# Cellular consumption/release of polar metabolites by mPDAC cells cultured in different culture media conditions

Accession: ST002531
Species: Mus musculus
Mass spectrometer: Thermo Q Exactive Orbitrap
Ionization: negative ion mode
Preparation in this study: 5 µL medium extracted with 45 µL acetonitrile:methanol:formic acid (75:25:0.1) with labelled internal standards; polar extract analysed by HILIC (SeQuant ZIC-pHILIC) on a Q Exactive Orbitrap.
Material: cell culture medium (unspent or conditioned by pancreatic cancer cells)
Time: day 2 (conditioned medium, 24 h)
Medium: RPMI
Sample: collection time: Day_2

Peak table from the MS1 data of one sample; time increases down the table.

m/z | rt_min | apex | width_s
293.109 | 3.64 | 2.0e4 | 18
173.047 | 3.64 | 1.9e4 | 18
196.868 | 3.66 | 1.1e5 | 12
125.901 | 3.66 | 9.3e4 | 18
214.834 | 3.66 | 7.6e4 | 13
195.062 | 3.66 | 7.1e4 | 11
212.836 | 3.66 | 5.7e4 | 13
132.869 | 3.66 | 4.4e4 | 17
198.867 | 3.66 | 2.9e4 | 13
134.866 | 3.66 | 2.5e4 | 17
143.917 | 3.68 | 2.3e5 | 17
194.870 | 3.68 | 1.3e5 | 12
127.898 | 3.68 | 9.5e4 | 18
114.937 | 3.68 | 9.0e4 | 17
205.834 | 3.68 | 6.7e4 | 12
203.836 | 3.68 | 5.4e4 | 11
75.012 | 3.68 | 5.1e4 | 13
94.978 | 3.68 | 3.5e4 | 19
114.903 | 3.68 | 3.5e4 | 11
207.109 | 3.68 | 3.0e4 | 10
207.832 | 3.68 | 2.3e4 | 11
137.987 | 3.68 | 2.0e4 | 23
261.022 | 3.68 | 1.9e4 | 17
169.851 | 3.70 | 5.7e4 | 17
216.832 | 3.70 | 3.4e4 | 13
353.029 | 3.70 | 3.0e4 | 11
553.768 | 3.70 | 2.3e4 | 6
104.004 | 3.70 | 2.2e4 | 23
117.998 | 3.70 | 1.9e4 | 8
116.901 | 3.70 | 1.9e4 | 12
176.022 | 3.72 | 1.2e5 | 12
242.015 | 3.72 | 5.4e4 | 13
415.027 | 3.72 | 2.7e4 | 11
352.044 | 3.72 | 2.3e4 | 13
375.034 | 3.74 | 1.0e5 | 15
604.997 | 3.74 | 6.5e4 | 16
141.925 | 3.74 | 3.3e4 | 21
229.041 | 3.74 | 3.3e4 | 15
187.907 | 3.74 | 3.3e4 | 23
335.001 | 3.74 | 1.9e4 | 8
206.050 | 3.76 | 5.3e4 | 11
423.979 | 3.76 | 2.7e4 | 7
729.094 | 3.76 | 2.4e4 | 8
523.371 | 3.76 | 1.9e4 | 18
130.932 | 3.78 | 2.8e4 | 5
613.734 | 3.78 | 2.3e4 | 16
146.029 | 3.80 | 2.5e4 | 13
172.009 | 3.80 | 2.4e4 | 12
159.503 | 3.82 | 3.6e4 | 18
176.040 | 3.85 | 4.3e4 | 9
101.025 | 3.85 | 3.9e4 | 17
126.988 | 3.85 | 2.8e4 | 11
376.937 | 3.85 | 1.9e4 | 10
114.021 | 3.87 | 1.2e5 | 19
298.959 | 3.87 | 1.1e5 | 11
130.932 | 3.87 | 2.5e4 | 5
753.669 | 3.87 | 1.9e4 | 15
76.971 | 3.89 | 1.3e5 | 21
205.093 | 3.89 | 2.1e4 | 17
119.018 | 3.91 | 2.2e4 | 10
201.115 | 3.91 | 2.0e4 | 21
166.959 | 3.93 | 7.3e4 | 230
117.057 | 3.93 | 4.4e4 | 17
662.403 | 3.93 | 1.9e4 | 17
357.034 | 3.95 | 5.3e4 | 11
139.077 | 3.95 | 3.6e4 | 13
248.082 | 3.95 | 3.6e4 | 18
379.146 | 3.97 | 3.3e4 | 12
147.031 | 4.01 | 6.9e4 | 13
104.004 | 4.01 | 1.9e4 | 12
340.977 | 4.01 | 1.9e4 | 11
87.046 | 4.03 | 1.1e5 | 14
182.962 | 4.03 | 2.5e4 | 10
553.783 | 4.03 | 2.0e4 | 6
192.090 | 4.05 | 4.4e4 | 13
162.961 | 4.05 | 3.9e4 | 117
94.978 | 4.05 | 3.5e4 | 22
294.906 | 4.05 | 3.3e4 | 52
138.069 | 4.05 | 3.2e4 | 12
159.508 | 4.07 | 2.7e4 | 6
368.031 | 4.07 | 2.3e4 | 14
335.002 | 4.07 | 1.9e4 | 8
267.093 | 4.09 | 2.2e5 | 13
76.971 | 4.09 | 1.1e5 | 5
227.069 | 4.09 | 7.2e4 | 13
350.020 | 4.11 | 6.8e4 | 12
184.063 | 4.11 | 6.3e4 | 13
159.068 | 4.11 | 4.1e4 | 25
150.057 | 4.11 | 3.8e4 | 13
138.040 | 4.11 | 3.5e4 | 8
349.024 | 4.11 | 2.0e4 | 11
157.993 | 4.11 | 2.0e4 | 11
255.091 | 4.13 | 3.3e4 | 23
151.008 | 4.13 | 2.5e4 | 13
111.021 | 4.15 | 5.6e4 | 40
144.068 | 4.15 | 2.9e4 | 13
138.057 | 4.15 | 2.4e4 | 14
133.043 | 4.15 | 2.2e4 | 17
427.998 | 4.15 | 2.0e4 | 11
85.030 | 4.17 | 5.3e4 | 63
